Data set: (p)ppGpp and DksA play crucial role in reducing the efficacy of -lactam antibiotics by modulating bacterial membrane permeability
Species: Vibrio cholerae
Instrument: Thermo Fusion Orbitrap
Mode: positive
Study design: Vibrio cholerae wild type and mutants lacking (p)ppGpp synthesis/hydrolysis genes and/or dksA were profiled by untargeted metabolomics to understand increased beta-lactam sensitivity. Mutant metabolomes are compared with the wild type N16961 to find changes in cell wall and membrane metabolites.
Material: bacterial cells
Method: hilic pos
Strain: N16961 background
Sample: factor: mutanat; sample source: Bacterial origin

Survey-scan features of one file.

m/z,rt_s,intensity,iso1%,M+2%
84.0809,207,4.4e3,-,-
418.9323,209,1.5e4,-,-
344.9998,209,1.3e4,-,-
243.1828,209,7.9e3,-,-
138.0428,209,7.9e3,-,-
261.1961,209,7.6e3,-,-
314.1458,209,7.3e3,-,-
337.8526,209,7.0e3,-,-
848.5532,209,6.7e3,-,-
380.6726,209,6.1e3,-,-
445.9514,209,5.8e3,-,-
818.6745,209,5.4e3,-,-
357.2402,209,5.3e3,-,-
929.3130,209,5.0e3,-,-
270.0849,209,4.8e3,-,-
602.7742,209,4.5e3,-,-
231.1339,211,6.0e4,11,-
224.0777,211,3.4e4,-,-
289.1870,211,2.2e4,-,-
346.2223,211,1.6e4,-,-
253.1157,211,1.3e4,-,-
537.1672,211,9.1e3,-,-
420.9299,211,8.3e3,-,-
528.8416,211,8.1e3,-,-
562.4828,211,7.4e3,-,-
407.9955,211,6.1e3,-,-
306.3003,211,5.8e3,-,-
310.0454,211,5.1e3,-,-
298.1146,211,4.6e3,-,-
910.3801,211,4.5e3,-,-
172.8513,211,4.4e3,-,-
267.0723,213,1.7e4,-,-
575.1246,213,1.1e4,-,-
530.8388,213,1.1e4,-,-
512.8676,213,7.0e3,-,-
436.2543,213,7.0e3,-,-
324.7112,213,6.5e3,-,-
892.4101,213,5.7e3,-,-
922.3602,213,5.7e3,-,-
435.6449,213,4.6e3,-,-
588.7976,213,4.6e3,-,-
349.7329,213,4.5e3,-,-
365.0025,214,1.2e4,-,-
308.0412,214,8.8e3,-,-
514.8649,214,7.9e3,-,-
202.0123,214,6.9e3,-,-
146.0812,214,6.0e3,-,-
241.2036,216,1.5e4,-,-
611.1845,218,4.7e3,-,-
458.0934,220,3.8e4,17,-
420.1376,220,3.3e4,14,-
372.2493,220,2.1e4,25,-
410.2053,220,1.3e4,-,-
233.1497,220,1.1e4,-,-
263.1000,220,1.0e4,-,-
231.1703,220,1.0e4,-,-
398.1434,220,8.6e3,-,-
559.6758,220,7.9e3,-,-
100.0758,220,6.0e3,-,-
430.3026,220,4.6e3,-,-
532.4395,220,4.5e3,-,-
819.3628,220,4.4e3,-,-
82.0527,222,1.3e4,-,-
242.1387,222,1.2e4,-,-
197.1146,222,8.3e3,-,-
306.2639,222,6.5e3,-,-
152.0333,222,5.8e3,-,-
316.1328,222,5.8e3,-,-
139.1482,222,5.6e3,-,-
153.0538,223,5.4e4,-,-
210.1098,223,3.4e4,-,-
150.1279,223,1.6e4,-,-
545.6988,223,1.5e4,-,-
490.2648,223,1.4e4,-,-
561.6729,223,1.4e4,-,-
304.1095,223,1.3e4,-,-
472.9533,223,1.2e4,-,-
621.6287,223,6.7e3,-,-
379.8626,223,6.2e3,-,-
552.0675,223,6.1e3,-,-
216.1594,223,6.0e3,-,-
696.7482,223,5.1e3,-,-
235.1904,223,5.0e3,-,-
168.0516,225,3.8e4,-,-
210.0622,225,1.8e4,-,-
323.0389,225,1.6e4,-,-
342.0655,225,1.6e4,-,-
566.0442,225,1.2e4,-,-
474.9505,225,9.2e3,-,-
140.0568,225,9.2e3,-,-
471.7664,225,8.7e3,-,-
193.0140,225,8.4e3,-,-
377.8310,225,6.8e3,-,-
342.0592,225,6.0e3,-,-
363.0441,225,5.7e3,-,-
99.0805,225,5.3e3,-,-
281.2589,225,5.0e3,-,-
273.1099,225,4.9e3,-,-
709.5380,225,4.8e3,-,-
326.0914,225,4.5e3,-,-
183.0625,227,5.8e4,-,-
385.3426,227,3.2e4,27,-
285.0830,227,2.3e4,-,-
488.9273,227,2.1e4,-,-
184.0465,227,2.1e4,-,-
490.9246,227,1.8e4,-,-
415.8049,227,1.8e4,-,-
547.6961,227,1.2e4,-,-
181.0469,227,1.1e4,-,-
167.0676,227,1.0e4,-,-
287.1113,227,1.0e4,-,-
247.9712,227,1.0e4,-,-
684.2030,227,1.0e4,-,-
375.8338,227,8.2e3,-,-
360.9948,227,7.9e3,-,-
361.1395,227,6.7e3,-,-
180.0629,227,6.0e3,-,-
153.1387,227,6.0e3,-,-
319.1011,227,5.4e3,-,-
166.0360,227,4.9e3,-,-
302.2615,227,4.8e3,-,-
258.1700,229,6.2e4,12,-
411.8103,229,2.9e4,-,-
153.0408,229,2.4e4,-,-
339.8751,229,1.3e4,-,-
627.1873,229,1.2e4,-,-
306.1170,229,1.1e4,-,-
414.9947,229,1.0e4,-,-
116.0165,229,8.6e3,-,-
638.7898,229,8.3e3,-,-
241.9477,229,6.8e3,-,-
304.1033,229,5.7e3,-,-
529.7250,229,5.6e3,-,-
113.0459,229,4.9e3,-,-
121.0860,230,3.9e4,-,-
155.0676,230,3.4e4,-,-
550.0702,230,1.4e4,-,-
543.7016,230,6.8e3,-,-
565.6675,230,6.3e3,-,-
469.7692,230,5.9e3,-,-
640.7874,230,5.9e3,-,-
440.8267,230,5.8e3,-,-
309.2466,230,5.6e3,-,-
227.1754,230,5.3e3,-,-
492.9223,230,5.1e3,-,-
325.0881,232,3.5e4,-,-
211.9945,232,2.9e4,-,-
395.8364,232,2.3e4,-,-
294.2905,232,2.2e4,19,-
473.2649,232,2.1e4,31,-
453.1675,232,2.1e4,-,-
182.0785,232,2.1e4,-,-
337.8777,232,1.5e4,-,-
334.1120,232,1.4e4,-,-
229.9666,232,1.4e4,-,-
563.6701,232,1.2e4,-,-
156.0517,232,1.0e4,-,-
343.0602,232,1.0e4,-,-
154.0610,232,7.3e3,-,-
220.9016,232,6.4e3,-,-
622.8158,232,6.4e3,-,-
435.3163,232,6.1e3,-,-
395.2928,232,6.0e3,-,-
764.5438,232,5.6e3,-,-
712.7221,232,5.6e3,-,-
196.0206,232,4.6e3,-,-
326.2539,232,4.4e3,-,-
413.8077,234,3.7e4,-,-
397.8337,234,2.4e4,-,-
154.0836,234,2.0e4,-,-
399.8310,234,1.2e4,-,-
487.7402,234,1.2e4,-,-
263.9452,234,9.4e3,-,-
635.6055,234,7.9e3,-,-
588.6917,234,7.0e3,-,-
619.6314,234,6.4e3,-,-
438.8293,234,6.2e3,-,-
218.0188,234,5.4e3,-,-
636.7926,234,5.3e3,-,-
191.0096,236,3.0e4,-,-
248.0181,236,2.0e4,-,-
257.9427,236,1.0e4,-,-
637.6028,236,8.3e3,-,-
364.8968,236,8.1e3,-,-
693.5641,236,7.5e3,-,-
489.7376,236,6.5e3,-,-
187.1264,236,6.3e3,-,-
446.2611,236,5.5e3,-,-
611.1847,236,5.4e3,-,-
371.3633,236,5.3e3,-,-
152.0797,236,5.3e3,-,-
531.7222,236,5.2e3,-,-
572.7181,236,5.1e3,-,-
236.1572,236,5.0e3,-,-
739.5314,236,4.4e3,-,-
430.2437,238,1.1e4,-,-
695.5610,238,7.8e3,-,-
306.0600,238,7.4e3,-,-
221.0184,238,6.9e3,-,-
549.6936,238,6.1e3,-,-
